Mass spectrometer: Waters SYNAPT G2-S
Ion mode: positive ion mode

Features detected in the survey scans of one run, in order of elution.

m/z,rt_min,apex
651.5351,7.12,1.8e3
118.0654,7.12,1.8e3
255.1733,7.12,1.7e3
261.1087,7.18,2.5e4
561.2628,7.18,1.4e4
375.2125,7.18,9.3e3
461.3067,7.18,8.6e3
569.2089,7.18,6.5e3
489.3177,7.18,6.0e3
671.3365,7.18,4.2e3
471.3072,7.18,3.4e3
237.1631,7.18,2.8e3
187.1476,7.18,2.6e3
221.1140,7.25,3.7e4
391.2070,7.25,3.4e4
465.2829,7.25,1.6e4
522.2808,7.25,9.4e3
570.2141,7.25,8.5e3
533.1866,7.25,3.7e3
237.1476,7.25,2.4e3
423.1967,7.25,2.0e3
351.2126,7.25,2.0e3
259.6151,7.25,1.9e3
261.1456,7.25,1.8e3
554.2444,7.33,4.7e4
572.2152,7.33,1.5e4
181.1220,7.33,1.5e4
551.1966,7.33,8.9e3
463.3009,7.33,6.3e3
279.1088,7.33,3.5e3
481.2376,7.33,3.4e3
803.9022,7.33,2.9e3
806.9107,7.33,2.7e3
536.1937,7.33,2.4e3
811.8857,7.33,2.3e3
784.9258,7.33,2.2e3
208.0633,7.33,2.2e3
163.1118,7.33,2.1e3
462.2651,7.39,9.4e5
480.2753,7.39,3.2e5
429.2592,7.39,2.2e5
538.2777,7.39,1.6e5
498.2857,7.39,1.0e5
353.2458,7.39,6.4e4
389.2667,7.39,5.2e4
560.2596,7.39,5.1e4
371.2562,7.39,4.9e4
520.2672,7.39,2.8e4
516.2958,7.39,2.6e4
335.2350,7.39,1.7e4
209.1322,7.39,1.6e4
413.2639,7.39,1.4e4
502.2570,7.39,1.2e4
484.2466,7.39,1.2e4
250.6097,7.39,1.1e4
465.2657,7.39,1.1e4
280.1090,7.39,9.4e3
227.1424,7.39,7.2e3
277.1401,7.39,5.9e3
511.3028,7.39,5.9e3
259.5960,7.39,5.8e3
395.2531,7.39,5.7e3
165.0697,7.39,5.6e3
183.1166,7.39,5.2e3
211.1475,7.39,5.1e3
157.1010,7.39,5.0e3
576.2328,7.39,4.9e3
155.0854,7.39,4.8e3
179.0848,7.39,4.7e3
126.0220,7.39,4.6e3
795.9196,7.39,4.6e3
281.1074,7.39,4.5e3
169.1007,7.39,4.5e3
152.0620,7.39,4.1e3
554.2046,7.39,3.8e3
142.0771,7.39,3.6e3
536.2344,7.39,3.5e3
153.0694,7.39,3.4e3
197.1321,7.39,3.4e3
225.1633,7.39,3.3e3
352.1557,7.39,3.3e3
413.3388,7.39,3.2e3
293.2248,7.39,3.2e3
463.2319,7.39,3.1e3
518.2221,7.39,2.9e3
219.1367,7.39,2.9e3
229.1579,7.39,2.8e3
260.5943,7.39,2.7e3
253.1942,7.39,2.7e3
533.3226,7.39,2.7e3
453.2985,7.39,2.6e3
817.9013,7.39,2.6e3
195.1163,7.39,2.5e3
354.1716,7.39,2.4e3
420.2184,7.39,2.4e3
259.0959,7.39,2.3e3
167.0851,7.39,2.3e3
368.1870,7.39,2.2e3
366.1713,7.39,2.1e3
417.2229,7.39,2.1e3
194.1084,7.39,2.1e3
251.1789,7.39,2.0e3
258.5949,7.39,2.0e3
800.3949,7.39,1.8e3
353.2284,7.47,1.6e4
439.3178,7.47,6.2e3
377.2281,7.47,4.8e3
457.3281,7.47,3.9e3
487.3014,7.47,3.5e3
429.2978,7.47,3.4e3
411.3236,7.47,3.0e3
395.3286,7.47,2.5e3
421.3085,7.47,2.4e3
431.3493,7.47,2.3e3
419.2923,7.47,2.1e3
381.2590,7.47,1.9e3
493.2957,7.47,1.8e3
471.3425,7.47,1.8e3
415.2052,7.47,1.7e3
455.3134,7.54,6.4e3
401.2275,7.54,3.3e3
293.1713,7.54,2.7e3
476.2787,7.54,2.6e3
485.3238,7.54,2.5e3
279.1559,7.62,2.5e5
355.2619,7.62,2.3e5
431.2748,7.62,6.9e4
373.2719,7.62,5.3e4
379.2437,7.62,1.1e4
271.1872,7.62,6.9e3
263.1270,7.62,4.4e3
437.3024,7.62,4.0e3
245.1524,7.62,3.2e3
291.1558,7.62,2.8e3
233.1530,7.62,2.7e3
469.2909,7.62,2.0e3
357.2775,7.68,5.5e4
495.3054,7.68,1.9e4
473.3232,7.68,1.0e4
415.3202,7.68,6.2e3
397.3091,7.68,3.8e3
443.3128,7.68,3.3e3
469.3291,7.68,3.1e3
475.3362,7.68,2.9e3
189.1638,7.68,2.4e3
221.1531,7.68,2.3e3
409.3086,7.68,2.2e3
409.1601,7.74,5.9e4
303.1554,7.74,2.5e4
263.1627,7.74,1.2e4
387.1778,7.74,4.4e3
447.3066,7.74,4.3e3
105.0700,7.74,3.4e3
277.1770,7.74,2.6e3
381.3133,7.74,2.5e3
595.2824,7.74,2.4e3
464.3078,7.74,2.3e3
441.3346,7.82,1.6e4
245.0778,7.82,3.3e3
555.2902,7.82,1.7e3
453.1855,7.88,1.4e4
413.3028,7.88,6.1e3
655.3416,7.88,4.1e3
481.2949,7.88,3.6e3
133.0638,7.88,3.4e3
431.3138,7.88,3.2e3
335.2185,7.88,3.0e3
265.1788,7.88,2.6e3
561.2806,7.88,2.3e3
319.2254,7.88,2.3e3
359.2174,7.96,6.3e3
411.2881,7.96,5.3e3
389.1911,7.96,3.4e3
383.3287,7.96,3.1e3
115.9643,7.96,3.1e3
487.3005,7.96,2.9e3
445.2927,8.02,1.4e4
139.9880,8.02,6.5e3
301.2147,8.02,2.3e3
665.2640,8.02,1.8e3
437.1917,8.11,3.8e5
415.2095,8.11,5.6e4
119.0858,8.11,2.6e4
337.2338,8.11,2.4e4
570.2796,8.11,8.6e3
492.3052,8.11,4.6e3
249.1831,8.11,3.7e3
546.2792,8.11,3.3e3
365.3194,8.11,2.7e3
393.3115,8.11,1.7e3
345.1661,8.17,4.9e3
100.9571,8.17,4.0e3
621.2987,8.17,3.9e3
603.2895,8.17,3.7e3
592.2611,8.17,2.5e3
342.3066,8.17,2.2e3
279.1226,8.17,1.7e3
500.2754,8.23,5.9e4
359.2569,8.23,4.0e4
385.2331,8.23,3.3e4
